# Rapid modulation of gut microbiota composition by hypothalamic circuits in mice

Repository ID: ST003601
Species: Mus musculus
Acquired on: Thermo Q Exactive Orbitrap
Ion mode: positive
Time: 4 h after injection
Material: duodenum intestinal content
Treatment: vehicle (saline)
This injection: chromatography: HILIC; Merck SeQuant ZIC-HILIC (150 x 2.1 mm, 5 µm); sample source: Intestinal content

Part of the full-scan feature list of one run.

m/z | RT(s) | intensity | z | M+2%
118.0662 | 980 | 4.9e5 | - | -
124.0869 | 980 | 2.7e5 | - | -
107.9669 | 980 | 1.6e5 | - | -
229.1545 | 980 | 1.3e5 | - | -
380.3265 | 980 | 1.0e5 | - | -
457.2764 | 980 | 9.4e4 | - | -
120.0945 | 980 | 7.7e4 | - | -
222.1487 | 980 | 6.6e4 | - | -
418.2652 | 980 | 5.2e4 | - | -
199.1076 | 980 | 4.7e4 | - | -
127.0503 | 980 | 4.2e4 | - | -
219.1125 | 980 | 3.6e4 | - | -
144.9821 | 983 | 9.6e5 | - | -
141.1134 | 983 | 6.2e5 | - | -
324.2278 | 983 | 6.1e5 | - | -
161.1284 | 983 | 4.6e5 | - | -
253.1292 | 983 | 2.6e5 | - | -
114.0912 | 983 | 1.3e5 | - | -
81.0474 | 983 | 1.1e5 | - | -
123.0994 | 983 | 6.1e4 | - | -
883.4704 | 983 | 4.1e4 | - | -
184.1444 | 987 | 7.9e4 | - | -
489.1145 | 990 | 9.4e5 | 1 | -
349.2302 | 990 | 8.3e5 | - | -
176.1165 | 990 | 7.4e5 | - | -
130.0974 | 990 | 2.9e5 | - | -
158.0924 | 990 | 2.4e5 | - | -
184.1239 | 990 | 1.1e5 | - | -
303.2025 | 990 | 1.0e5 | - | -
358.1845 | 990 | 9.8e4 | - | -
212.1393 | 990 | 5.3e4 | - | -
207.1091 | 990 | 4.9e4 | - | -
274.1871 | 993 | 1.4e6 | 1 | -
197.1009 | 993 | 8.7e5 | 1 | -
278.1530 | 993 | 1.6e5 | - | -
275.0434 | 993 | 6.9e4 | - | -
157.1084 | 993 | 4.5e4 | - | -
375.2345 | 996 | 3.3e5 | - | -
361.1979 | 996 | 1.9e5 | - | -
146.0923 | 996 | 1.2e5 | - | -
191.1391 | 996 | 8.5e4 | - | -
219.0828 | 996 | 7.7e4 | - | -
206.1652 | 996 | 6.3e4 | - | -
282.0782 | 996 | 5.9e4 | - | -
260.0963 | 996 | 5.9e4 | - | -
100.0505 | 996 | 5.4e4 | - | -
170.0923 | 999 | 1.3e6 | - | -
181.1335 | 999 | 1.2e5 | - | -
103.9553 | 999 | 4.5e4 | - | -
257.1241 | 1003 | 1.3e6 | 1 | -
246.1810 | 1003 | 8.6e5 | - | -
82.0481 | 1003 | 6.8e5 | - | -
338.1818 | 1003 | 1.9e5 | - | -
199.1316 | 1003 | 8.5e4 | - | -
123.0553 | 1006 | 9.6e5 | - | -
72.0809 | 1006 | 7.8e5 | 1 | -
141.1135 | 1006 | 6.5e5 | - | -
317.2182 | 1006 | 2.2e5 | - | -
249.0955 | 1006 | 2.1e5 | - | -
298.1506 | 1006 | 2.0e5 | - | -
290.1819 | 1006 | 8.9e4 | - | -
186.1237 | 1006 | 6.7e4 | - | -
242.1497 | 1006 | 5.6e4 | - | -
91.0583 | 1009 | 9.4e5 | 1 | -
156.0720 | 1009 | 6.1e5 | - | -
94.0621 | 1009 | 5.1e5 | - | -
347.2286 | 1009 | 3.7e5 | - | -
133.0317 | 1009 | 2.4e5 | - | -
114.0987 | 1009 | 2.1e5 | - | -
91.0520 | 1009 | 2.0e5 | - | -
333.1916 | 1009 | 1.2e5 | - | -
285.1190 | 1009 | 1.0e5 | - | -
209.1031 | 1009 | 7.0e4 | - | -
374.2392 | 1009 | 5.2e4 | - | -
383.2033 | 1009 | 4.6e4 | - | -
114.0802 | 1009 | 4.1e4 | - | -
79.9898 | 1012 | 1.8e6 | - | -
137.0458 | 1012 | 1.5e6 | - | -
104.1070 | 1012 | 1.3e6 | - | -
214.6469 | 1012 | 5.6e5 | 2 | -
176.1135 | 1012 | 4.9e5 | - | -
570.3244 | 1012 | 3.5e5 | 1 | -
131.0814 | 1012 | 2.5e5 | - | -
258.1098 | 1012 | 2.0e5 | - | -
83.0804 | 1012 | 1.9e5 | - | -
333.2128 | 1012 | 1.9e5 | - | -
414.2459 | 1012 | 1.7e5 | - | -
152.0541 | 1012 | 1.3e5 | - | -
117.0657 | 1012 | 1.1e5 | - | -
160.1332 | 1012 | 7.9e4 | - | -
357.2492 | 1015 | 1.4e6 | 1 | -
146.1652 | 1015 | 6.8e5 | 1 | -
242.6417 | 1015 | 6.0e5 | 2 | -
114.0623 | 1015 | 4.7e5 | - | -
148.1099 | 1015 | 3.8e5 | - | -
260.1716 | 1015 | 3.4e5 | - | -
137.1035 | 1015 | 3.3e5 | - | -
187.1804 | 1015 | 3.2e5 | - | -
60.0811 | 1015 | 2.9e5 | - | -
191.0766 | 1015 | 2.3e5 | - | -
152.0221 | 1015 | 2.2e5 | - | -
343.2084 | 1015 | 2.1e5 | - | -
154.1236 | 1015 | 1.8e5 | - | -
247.0373 | 1015 | 1.7e5 | - | -
315.2003 | 1015 | 1.7e5 | - | -
373.2190 | 1015 | 1.4e5 | - | -
167.0816 | 1015 | 9.6e4 | - | -
312.1776 | 1015 | 4.6e4 | - | -
340.1610 | 1015 | 4.5e4 | - | -
214.1185 | 1015 | 3.9e4 | - | -
176.1282 | 1015 | 3.5e4 | - | -
136.0482 | 1019 | 9.8e5 | 1 | -
84.0808 | 1019 | 6.2e5 | - | -
79.0291 | 1019 | 5.3e5 | - | -
129.1022 | 1019 | 4.1e5 | - | -
272.1714 | 1019 | 3.7e5 | - | -
169.0945 | 1019 | 3.4e5 | - | -
232.1654 | 1019 | 2.3e5 | - | -
276.1915 | 1019 | 2.3e5 | - | -
324.2278 | 1019 | 1.7e5 | - | -
173.1285 | 1019 | 1.5e5 | - | -
143.1179 | 1019 | 5.4e4 | - | -
184.1081 | 1019 | 5.1e4 | - | -
264.0275 | 1019 | 4.8e4 | - | -
406.2945 | 1019 | 3.8e4 | - | -
195.0877 | 1019 | 3.6e4 | - | -
72.0809 | 1022 | 6.1e5 | - | -
310.1758 | 1022 | 2.2e5 | - | -
650.3829 | 1022 | 2.1e5 | 2 | -
284.1351 | 1022 | 1.4e5 | - | -
90.0520 | 1022 | 1.3e5 | - | -
323.1693 | 1022 | 1.2e5 | - | -
96.0575 | 1022 | 4.5e4 | - | -
597.8529 | 1022 | 4.4e4 | - | -
179.1179 | 1022 | 4.4e4 | - | -
237.0086 | 1022 | 4.4e4 | - | -
159.1240 | 1022 | 4.1e4 | - | -
228.1706 | 1022 | 4.1e4 | - | -
119.0831 | 1022 | 3.7e4 | - | -
185.1285 | 1025 | 1.3e6 | 2 | -
246.1812 | 1025 | 1.3e6 | 1 | -
369.2495 | 1025 | 5.1e5 | 1 | -
114.0340 | 1025 | 1.8e5 | - | -
114.0998 | 1025 | 1.7e5 | - | -
361.2190 | 1025 | 1.2e5 | - | -
205.1548 | 1028 | 1.5e5 | - | -
288.2281 | 1028 | 4.4e4 | - | -
128.0706 | 1031 | 1.2e6 | 1 | -
257.1244 | 1031 | 1.1e6 | 1 | -
241.1295 | 1031 | 2.7e5 | - | -
123.5944 | 1031 | 2.6e5 | - | -
279.1064 | 1031 | 2.0e5 | - | -
329.1933 | 1031 | 1.9e5 | - | -
475.2414 | 1031 | 1.2e5 | - | -
132.0967 | 1031 | 9.1e4 | - | -
105.0699 | 1031 | 7.0e4 | - | -
135.0878 | 1031 | 6.0e4 | - | -
426.3211 | 1031 | 3.8e4 | - | -
260.1968 | 1038 | 3.3e5 | - | -
345.2133 | 1038 | 9.1e4 | - | -
338.1823 | 1041 | 2.4e5 | - | -
317.1930 | 1041 | 1.7e5 | - | -
187.1442 | 1041 | 5.5e4 | - | -
70.0653 | 1044 | 2.0e5 | - | -
114.0747 | 1044 | 9.9e4 | - | -
123.0554 | 1050 | 7.8e5 | - | -
428.7846 | 1050 | 5.6e4 | - | -
600.8482 | 1050 | 5.3e4 | - | -
284.1352 | 1054 | 5.0e5 | - | -
310.1760 | 1054 | 1.8e5 | - | -
306.1172 | 1054 | 1.2e5 | - | -
123.0995 | 1054 | 4.7e4 | - | -
288.2281 | 1060 | 6.6e5 | 1 | -
144.6178 | 1060 | 1.8e5 | - | -
213.6392 | 1060 | 1.2e5 | - | -
260.1717 | 1060 | 9.9e4 | - | -
270.1196 | 1063 | 6.1e5 | 1 | -
235.0802 | 1063 | 1.9e5 | - | -
292.1016 | 1063 | 1.5e5 | - | -
123.0553 | 1067 | 8.3e5 | - | -
62.0604 | 1067 | 6.7e5 | - | -
243.1088 | 1067 | 4.8e5 | - | -
289.1871 | 1067 | 1.7e5 | - | -
114.0991 | 1067 | 1.6e5 | - | -
265.0907 | 1067 | 1.4e5 | - | -
138.1026 | 1067 | 6.6e4 | - | -
278.1280 | 1067 | 4.3e4 | - | -
104.0706 | 1070 | 1.7e6 | - | -
72.0809 | 1070 | 8.1e5 | 1 | -
132.1069 | 1070 | 1.7e5 | - | -
83.0808 | 1070 | 1.2e5 | - | -
134.1062 | 1070 | 1.2e5 | - | -
132.1427 | 1070 | 7.1e4 | - | -
331.1976 | 1073 | 9.1e4 | - | -
74.0601 | 1076 | 1.6e6 | - | -
137.0459 | 1076 | 1.4e6 | - | -
246.1559 | 1076 | 9.9e5 | 1 | -
167.1179 | 1076 | 9.7e4 | - | -
142.9386 | 1076 | 6.1e4 | - | -
513.3095 | 1076 | 5.2e4 | - | -
189.1023 | 1076 | 3.9e4 | - | -
114.0629 | 1079 | 4.9e5 | - | -
114.0347 | 1079 | 1.3e5 | - | -
121.0840 | 1079 | 7.8e4 | - | -
137.0652 | 1079 | 6.3e4 | - | -
91.0583 | 1083 | 9.0e5 | 1 | -
86.0964 | 1083 | 7.9e5 | - | -
94.0621 | 1083 | 4.8e5 | - | -
61.0399 | 1083 | 3.1e5 | - | -
152.1271 | 1083 | 2.5e5 | - | -
150.0770 | 1083 | 1.6e5 | - | -
319.1974 | 1083 | 1.1e5 | - | -
302.2434 | 1083 | 8.5e4 | - | -
180.0868 | 1083 | 8.4e4 | - | -
87.0441 | 1083 | 5.4e4 | - | -
115.0722 | 1083 | 5.1e4 | - | -
92.1103 | 1083 | 4.9e4 | - | -
178.1056 | 1083 | 4.2e4 | - | -
144.9822 | 1086 | 9.8e5 | - | -
123.0552 | 1086 | 9.4e5 | - | -
349.2078 | 1086 | 3.2e5 | - | -
298.1482 | 1086 | 1.3e5 | - | -
275.1710 | 1086 | 1.2e5 | - | -
333.1877 | 1086 | 5.3e4 | - | -
636.5543 | 1086 | 4.8e4 | - | -
353.2681 | 1086 | 3.7e4 | - | -
170.1651 | 1089 | 6.6e5 | - | -
291.1846 | 1089 | 5.7e5 | - | -
232.1402 | 1089 | 5.2e5 | - | -
114.0623 | 1089 | 4.9e5 | - | -
305.1816 | 1089 | 2.1e5 | - | -
199.1428 | 1089 | 2.0e5 | - | -
164.0918 | 1089 | 1.2e5 | - | -
156.1383 | 1089 | 7.8e4 | - | -
367.1718 | 1089 | 6.7e4 | - | -
172.1079 | 1089 | 5.2e4 | - | -
135.0916 | 1089 | 5.2e4 | - | -
123.0995 | 1089 | 4.7e4 | - | -
81.0254 | 1089 | 4.3e4 | - | -
639.5740 | 1089 | 3.6e4 | - | -
228.1223 | 1089 | 3.5e4 | - | -
174.1277 | 1089 | 3.5e4 | - | -
345.0777 | 1092 | 3.8e4 | - | -
218.1498 | 1096 | 8.8e5 | - | -
79.9897 | 1096 | 6.2e5 | - | -
345.2128 | 1096 | 5.4e4 | - | -
172.1331 | 1096 | 3.9e4 | - | -
217.1046 | 1096 | 3.9e4 | - | -
116.0665 | 1096 | 3.6e4 | - | -
141.1134 | 1099 | 6.2e5 | - | -
114.0573 | 1099 | 9.9e4 | - | -
289.1866 | 1099 | 5.1e4 | - | -
174.1125 | 1099 | 3.6e4 | - | -
289.1616 | 1102 | 2.6e5 | - | -
123.0991 | 1102 | 4.9e4 | - | -
84.0664 | 1102 | 4.6e4 | - | -
92.0369 | 1102 | 4.1e4 | - | -
303.1772 | 1105 | 1.2e5 | - | -
363.1982 | 1105 | 4.0e4 | - | -
161.1284 | 1108 | 1.6e6 | 1 | -
79.9898 | 1108 | 7.7e5 | - | -
270.1421 | 1108 | 3.8e5 | - | -
61.0399 | 1108 | 3.6e5 | - | -
144.1019 | 1108 | 2.8e5 | - | -
114.0992 | 1108 | 1.7e5 | - | -
83.0808 | 1108 | 1.6e5 | - | -
106.0458 | 1108 | 1.6e5 | - | -
128.1070 | 1108 | 1.2e5 | - | -
132.1071 | 1108 | 8.7e4 | - | -
122.0708 | 1108 | 6.1e4 | - | -
156.0655 | 1108 | 4.6e4 | - | -
118.0818 | 1108 | 4.1e4 | - | -
158.1539 | 1108 | 4.0e4 | - | -
81.0646 | 1108 | 3.9e4 | - | -
310.3100 | 1108 | 3.9e4 | - | -
73.0842 | 1108 | 3.9e4 | - | -
147.1685 | 1108 | 3.6e4 | - | -
204.1342 | 1112 | 3.6e5 | - | -
139.0977 | 1112 | 2.9e5 | - | -
314.1453 | 1112 | 5.0e4 | - | -
118.0903 | 1112 | 3.7e4 | - | -
300.2895 | 1112 | 3.7e4 | - | -
262.1507 | 1115 | 1.3e6 | 1 | -
284.1326 | 1115 | 1.6e5 | - | -
169.0971 | 1115 | 7.3e4 | - | -
137.0458 | 1118 | 1.7e6 | - | -
104.0706 | 1118 | 1.3e6 | - | -
246.1558 | 1118 | 3.9e5 | - | -
118.0662 | 1118 | 2.6e5 | - | -
114.0763 | 1118 | 4.4e4 | - | -
213.1233 | 1118 | 3.5e4 | - | -
261.1555 | 1121 | 2.3e5 | - | -
114.0734 | 1121 | 9.8e4 | - | -
218.1498 | 1124 | 3.2e5 | - | -
206.1519 | 1124 | 2.3e5 | 2 | -
335.1923 | 1124 | 4.2e4 | - | -
155.9739 | 1124 | 3.9e4 | - | -
83.0579 | 1128 | 3.2e5 | - | -
275.1712 | 1128 | 1.3e5 | - | -
114.0629 | 1131 | 4.1e5 | - | -
376.2185 | 1131 | 5.9e4 | - | -
175.1440 | 1131 | 5.0e4 | - | -
150.0583 | 1134 | 1.6e6 | - | -
88.0757 | 1134 | 9.5e5 | - | -
122.0844 | 1134 | 7.3e5 | - | -
114.0994 | 1134 | 1.4e5 | - | -
246.1809 | 1134 | 8.1e4 | - | -
121.0840 | 1134 | 6.7e4 | - | -
114.0745 | 1134 | 6.6e4 | - | -
662.5703 | 1134 | 4.7e4 | - | -
123.0996 | 1134 | 4.5e4 | - | -
137.0513 | 1134 | 3.9e4 | - | -
181.0971 | 1134 | 3.9e4 | - | -
147.0845 | 1134 | 3.9e4 | - | -
132.1131 | 1134 | 3.8e4 | - | -
96.0574 | 1134 | 3.6e4 | - | -
168.0654 | 1134 | 3.5e4 | - | -
144.9821 | 1137 | 1.1e6 | - | -
234.1446 | 1137 | 7.1e5 | - | -
114.0622 | 1137 | 4.4e5 | - | -
114.0338 | 1137 | 1.6e5 | - | -
256.1264 | 1137 | 1.5e5 | - | -
83.0402 | 1137 | 1.4e5 | - | -
110.0601 | 1137 | 1.2e5 | - | -
130.1338 | 1137 | 1.2e5 | - | -
396.3104 | 1137 | 4.8e4 | - | -
182.0924 | 1137 | 4.3e4 | - | -
355.2837 | 1137 | 4.2e4 | - | -
85.0761 | 1137 | 3.8e4 | - | -
150.1278 | 1137 | 3.7e4 | - | -
170.1288 | 1137 | 3.5e4 | - | -
140.0705 | 1140 | 5.8e4 | - | -
156.1495 | 1144 | 1.9e5 | - | -
201.9757 | 1144 | 4.2e4 | - | -
258.1095 | 1147 | 5.7e4 | - | -
156.1131 | 1147 | 3.6e4 | - | -
109.0761 | 1150 | 1.2e5 | - | -
200.9965 | 1150 | 4.0e4 | - | -
227.9255 | 1156 | 4.2e4 | - | -
150.0583 | 1160 | 1.3e6 | - | -
104.0706 | 1160 | 1.1e6 | - | -
132.0973 | 1160 | 6.2e4 | - | -
152.0585 | 1160 | 4.0e4 | - | -
138.0550 | 1166 | 4.4e4 | - | -
104.0706 | 1169 | 1.4e6 | - | -
171.1491 | 1169 | 4.9e5 | - | -
148.9934 | 1169 | 2.7e5 | - | -
634.5403 | 1169 | 1.2e5 | - | -
149.0744 | 1169 | 6.3e4 | - | -
115.0726 | 1169 | 4.3e4 | - | -
267.1714 | 1169 | 4.0e4 | - | -
295.2264 | 1169 | 3.7e4 | - | -
166.0805 | 1169 | 3.7e4 | - | -
240.9436 | 1169 | 3.5e4 | - | -
116.0706 | 1172 | 1.5e6 | - | -
114.0983 | 1172 | 1.2e5 | - | -
121.9744 | 1172 | 4.8e4 | - | -
208.9182 | 1176 | 7.4e4 | - | -
161.1648 | 1176 | 5.2e4 | - | -
144.9822 | 1182 | 1.1e6 | - | -
107.9669 | 1182 | 9.3e5 | - | -
114.0623 | 1182 | 3.8e5 | - | -
123.9408 | 1182 | 2.2e5 | - | -
192.9444 | 1182 | 1.7e5 | - | -
114.0343 | 1182 | 1.3e5 | - | -
142.9480 | 1182 | 9.5e4 | - | -
165.9254 | 1182 | 8.6e4 | - | -
635.5433 | 1182 | 5.3e4 | - | -
104.0706 | 1185 | 1.4e6 | - | -
196.0969 | 1185 | 7.7e4 | - | -
154.0722 | 1185 | 6.8e4 | - | -
213.1233 | 1185 | 4.6e4 | - | -
277.9216 | 1185 | 4.3e4 | - | -
170.1175 | 1185 | 4.2e4 | - | -
123.0996 | 1185 | 4.0e4 | - | -
150.0914 | 1185 | 3.8e4 | - | -
353.2680 | 1185 | 3.7e4 | - | -
250.9028 | 1185 | 3.7e4 | - | -
186.0761 | 1185 | 3.5e4 | - | -
137.0458 | 1188 | 1.6e6 | - | -
62.0603 | 1188 | 6.7e5 | - | -
61.0287 | 1188 | 2.9e5 | - | -
131.1292 | 1188 | 2.3e5 | - | -
111.0442 | 1188 | 1.3e5 | - | -
245.1858 | 1188 | 4.4e4 | - | -
199.1077 | 1188 | 4.0e4 | - | -
292.2268 | 1188 | 3.7e4 | - | -
192.0768 | 1188 | 3.6e4 | - | -
114.0990 | 1192 | 1.2e5 | - | -
161.1284 | 1192 | 6.1e4 | - | -
134.0693 | 1198 | 4.8e4 | - | -
113.0841 | 1201 | 1.0e5 | - | -
136.0870 | 1201 | 7.6e4 | - | -
90.0943 | 1201 | 3.8e4 | - | -
188.1757 | 1204 | 1.3e6 | 1 | -
103.1230 | 1204 | 1.3e5 | - | -
83.0579 | 1211 | 3.3e5 | - | -
83.0513 | 1214 | 3.9e4 | - | -
83.0806 | 1217 | 1.5e5 | - | -
83.0664 | 1217 | 5.0e4 | - | -
